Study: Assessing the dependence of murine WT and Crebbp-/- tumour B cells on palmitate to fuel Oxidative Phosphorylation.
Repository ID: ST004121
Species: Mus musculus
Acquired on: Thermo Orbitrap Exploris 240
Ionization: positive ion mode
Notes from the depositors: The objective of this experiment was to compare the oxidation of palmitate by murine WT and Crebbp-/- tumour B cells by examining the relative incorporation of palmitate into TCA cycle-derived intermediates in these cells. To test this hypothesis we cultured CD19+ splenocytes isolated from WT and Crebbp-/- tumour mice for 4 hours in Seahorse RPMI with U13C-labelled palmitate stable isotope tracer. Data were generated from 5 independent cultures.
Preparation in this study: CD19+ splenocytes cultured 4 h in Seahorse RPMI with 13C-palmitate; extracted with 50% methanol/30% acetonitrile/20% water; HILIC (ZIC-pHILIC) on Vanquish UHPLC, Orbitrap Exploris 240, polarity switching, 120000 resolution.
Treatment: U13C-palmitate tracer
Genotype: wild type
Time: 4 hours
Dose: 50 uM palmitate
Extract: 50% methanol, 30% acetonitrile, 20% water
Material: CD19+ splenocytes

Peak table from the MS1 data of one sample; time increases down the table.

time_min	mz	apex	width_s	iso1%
0.15	103.087	7.5e5	4	-
0.15	98.071	5.2e5	4	-
0.15	124.087	2.1e5	6	-
0.15	101.071	1.8e5	4	-
0.28	194.118	5.5e5	7	-
0.28	215.094	9.0e4	22	-
0.29	100.074	5.8e4	19	-
0.32	95.061	7.3e5	19	-
0.32	122.097	6.0e5	14	-
0.32	100.077	1.1e5	3	-
0.36	194.085	8.2e5	14	-
0.36	85.076	3.8e5	4	-
0.36	98.071	3.0e5	4	-
0.36	103.087	2.7e5	4	-
0.36	124.087	1.1e5	5	-
0.37	194.118	6.2e5	6	-
0.37	172.072	8.6e4	9	-
0.39	339.170	8.6e4	8	-
0.45	103.087	7.3e5	5	-
0.45	124.087	2.6e5	4	-
0.45	101.071	1.6e5	6	-
0.45	215.094	8.9e4	5	-
0.45	87.055	6.2e4	7	-
0.47	98.071	6.9e5	3	-
0.47	194.118	6.0e5	6	-
0.47	126.103	8.8e4	6	-
0.47	140.082	5.3e4	18	-
0.49	150.128	4.4e5	19	-
0.52	95.061	7.0e5	14	-
0.66	194.085	8.4e5	15	-
0.68	95.061	7.0e5	7	-
0.68	212.088	2.1e5	38	-
0.69	118.086	4.2e5	15	-
0.69	215.094	1.0e5	29	-
0.73	85.076	3.4e5	4	-
0.73	98.071	2.5e5	4	-
0.73	103.087	2.3e5	4	-
0.73	124.087	1.3e5	4	-
0.74	194.085	9.2e5	16	-
0.76	122.097	6.6e5	24	-
0.77	413.683	5.1e4	44	-
0.87	182.190	6.8e5	53	-
0.87	122.097	6.1e5	8	-
0.89	85.076	5.0e5	5	-
0.89	98.071	4.2e5	5	-
0.89	103.087	2.5e5	5	-
0.89	124.087	1.6e5	6	-
0.92	194.118	7.7e5	29	-
0.97	118.086	4.2e5	11	-
1.00	122.097	5.9e5	4	-
1.00	195.121	8.1e4	54	-
1.03	183.194	1.0e5	48	-
1.05	103.087	8.6e5	4	-
1.05	194.118	7.9e5	6	-
1.05	98.071	2.9e5	6	-
1.05	124.087	1.5e5	5	-
1.05	101.071	1.3e5	5	-
1.05	87.055	6.6e4	8	-
1.06	95.061	7.0e5	22	-
1.06	550.709	9.2e4	50	-
1.08	339.170	5.9e4	13	-
1.09	150.128	4.5e5	25	-
1.11	194.118	7.6e5	5	-
1.11	100.078	5.1e4	8	-
1.14	342.202	8.4e4	5	-
1.17	792.575	3.4e5	5	56
1.17	280.121	1.9e5	7	-
1.17	858.526	1.2e5	6	-
1.17	438.179	7.8e4	4	-
1.17	421.200	7.7e4	5	-
1.17	336.148	4.8e4	12	-
1.19	766.560	6.1e5	6	34
1.19	782.611	1.7e5	7	-
1.19	864.575	1.5e5	6	71
1.19	100.077	1.4e5	4	-
1.19	422.184	1.2e5	6	-
1.19	314.179	7.2e4	7	-
1.20	840.576	7.0e5	9	63
1.20	627.535	3.8e5	8	38
1.20	786.529	3.3e5	9	-
1.20	212.090	2.3e5	24	-
1.20	862.559	1.8e5	7	-
1.20	824.566	1.6e5	6	-
1.20	734.497	1.4e5	5	-
1.20	888.596	1.4e5	6	-
1.20	852.560	1.2e5	6	-
1.20	339.289	1.2e5	6	-
1.20	337.274	1.2e5	6	-
1.20	625.519	1.2e5	7	-
1.20	861.548	1.1e5	6	-
1.22	122.097	7.1e5	35	-
1.22	810.529	5.2e5	8	40
1.22	784.513	4.9e5	9	43
1.22	892.614	4.8e5	9	34
1.22	86.952	4.7e5	5	-
1.22	84.286	3.2e5	4	-
1.22	762.528	3.2e5	9	61
1.22	887.564	2.7e5	7	62
1.22	740.369	2.7e5	7	44
1.22	92.950	1.9e5	7	-
1.22	263.935	1.9e5	6	-
1.22	724.374	1.7e5	5	-
1.22	90.283	1.3e5	7	-
1.22	434.780	1.1e5	7	-
1.22	87.616	9.9e4	7	-
1.22	93.061	9.5e4	6	-
1.23	876.560	7.8e5	8	53
1.23	808.513	6.9e5	10	60
1.23	760.513	4.8e5	8	48
1.23	834.529	3.1e5	8	56
1.23	162.111	3.0e5	59	-
1.23	89.843	2.9e5	4	-
1.23	90.066	2.6e5	12	-
1.23	880.590	2.4e5	9	70
1.23	263.684	2.4e5	10	-
1.23	526.863	1.9e5	9	-
1.23	666.369	1.5e5	5	-
1.25	70.927	9.7e5	11	-
1.25	780.577	8.2e5	12	30
1.25	87.064	7.1e5	4	-
1.25	775.547	6.9e5	10	-
1.25	793.559	6.9e5	16	-
1.25	698.499	5.9e5	9	54
1.25	778.575	4.3e5	11	-
1.25	71.038	3.3e5	12	-
1.25	554.176	3.1e5	11	56
1.25	680.481	2.8e5	12	-
1.25	682.364	2.7e5	6	-
1.25	611.185	2.7e5	18	-
1.25	441.788	2.7e5	10	42
1.25	787.532	2.5e5	6	-
1.25	294.861	2.4e5	5	75
1.25	628.197	2.2e5	4	-
1.25	83.170	2.2e5	16	-
1.25	552.197	1.8e5	6	-
1.25	722.512	1.8e5	16	-
1.25	626.216	1.5e5	8	-
1.25	577.519	1.2e5	6	-
1.25	599.504	1.1e5	8	-
1.25	83.281	9.9e4	5	-
1.26	790.538	9.4e5	14	60
1.26	751.548	8.1e5	17	-
1.26	756.577	7.6e5	15	-
1.26	351.243	6.2e5	12	57
1.26	257.185	5.6e5	16	42
1.26	72.815	5.6e5	10	-
1.26	674.463	5.1e5	11	59
1.26	81.395	4.8e5	4	-
1.26	684.203	3.8e5	22	54
1.26	88.290	3.8e5	5	-
1.26	463.131	3.6e5	8	-
1.26	859.605	3.0e5	9	83
1.26	855.573	2.9e5	14	-
1.26	480.157	2.8e5	6	-
1.26	538.163	2.3e5	10	-
1.26	612.164	2.1e5	7	-
1.26	789.526	1.9e5	7	-
1.26	417.159	1.4e5	8	-
1.26	82.280	1.2e5	9	-
1.28	742.540	7.7e5	16	55
1.28	526.361	3.0e5	8	-
1.28	425.775	2.7e5	10	-
1.28	700.528	2.4e5	13	-
1.28	612.188	2.1e5	9	-
1.28	564.295	1.9e5	9	-
1.28	659.288	1.8e5	6	-
1.28	630.567	1.5e5	5	-
1.30	716.523	9.4e5	16	-
1.30	84.397	8.3e5	5	-
1.30	776.560	7.9e5	13	47
1.30	856.586	4.4e5	12	59
1.30	89.619	4.0e5	14	-
1.30	464.197	3.3e5	10	-
1.30	84.621	3.2e5	5	-
1.30	767.579	3.1e5	14	-
1.30	790.575	2.4e5	14	72
1.30	542.207	2.0e5	10	-
1.30	80.503	1.8e5	12	-
1.30	86.728	1.4e5	9	-
1.30	779.542	1.4e5	11	-
1.30	90.956	1.2e5	10	-
1.31	87.064	9.4e5	11	-
1.31	754.539	8.2e5	16	-
1.31	89.843	6.6e5	13	-
1.31	804.554	6.1e5	18	48
1.31	610.184	5.6e5	14	-
1.31	854.570	5.4e5	13	-
1.31	300.199	4.6e5	14	47
1.31	88.736	4.3e5	15	-
1.31	371.101	3.5e5	9	-
1.31	389.112	3.0e5	14	-
1.31	641.347	2.8e5	12	-
1.31	772.529	2.7e5	13	-
1.31	788.523	2.5e5	19	-
1.31	738.508	2.3e5	18	-
1.31	771.574	1.9e5	8	-
1.31	89.731	1.7e5	11	-
1.31	195.643	1.4e5	6	-
1.31	223.064	1.4e5	6	-
1.31	299.258	1.3e5	7	-
